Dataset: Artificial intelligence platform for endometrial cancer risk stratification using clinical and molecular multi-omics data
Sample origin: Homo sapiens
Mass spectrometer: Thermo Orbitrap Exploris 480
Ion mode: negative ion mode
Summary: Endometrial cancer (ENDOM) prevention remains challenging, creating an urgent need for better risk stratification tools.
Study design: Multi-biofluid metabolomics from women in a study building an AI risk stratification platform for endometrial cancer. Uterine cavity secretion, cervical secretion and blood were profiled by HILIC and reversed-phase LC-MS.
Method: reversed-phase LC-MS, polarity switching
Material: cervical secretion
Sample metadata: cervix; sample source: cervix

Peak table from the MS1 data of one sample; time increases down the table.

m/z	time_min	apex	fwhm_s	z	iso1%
432.181	5.39	3.3e5	3	-	-
570.794	5.40	1.7e6	4	2	68
341.208	5.40	6.1e5	6	-	-
459.193	5.41	3.5e5	4	-	-
243.124	5.43	9.3e5	4	-	-
151.040	5.43	8.8e5	5	-	-
397.177	5.43	8.0e5	4	-	-
121.024	5.43	7.1e5	8	-	-
337.156	5.43	6.2e5	5	-	-
405.176	5.44	3.9e5	5	-	-
179.035	5.44	3.2e5	5	-	-
269.150	5.45	1.7e6	5	1	15
125.097	5.45	1.3e6	4	1	11
439.161	5.45	5.0e5	3	-	-
121.036	5.45	4.9e5	9	-	-
353.098	5.45	4.6e5	3	-	-
427.227	5.45	3.5e5	5	1	35
245.139	5.45	3.4e5	5	-	-
345.155	5.46	3.6e6	6	1	19
212.129	5.46	3.1e6	3	1	11
291.082	5.46	6.9e5	4	-	-
564.246	5.46	4.3e5	3	-	-
427.158	5.46	4.0e5	7	-	-
741.871	5.47	4.2e5	2	2	64
392.280	5.48	4.8e5	3	-	-
168.103	5.48	3.9e5	3	-	-
122.033	5.49	3.4e6	6	-	-
223.028	5.49	1.3e6	4	-	-
331.133	5.49	4.5e5	3	-	-
103.040	5.50	1.2e6	5	-	-
385.235	5.50	5.1e5	4	-	-
183.103	5.50	4.6e5	4	-	-
134.061	5.50	3.4e5	3	-	-
183.005	5.51	1.9e6	5	-	-
138.020	5.53	2.8e6	4	1	6
568.408	5.53	1.7e6	4	1	30
143.108	5.54	7.9e5	4	-	-
581.330	5.54	7.7e5	3	-	-
784.900	5.55	1.7e6	4	2	79
173.118	5.55	9.0e5	4	-	-
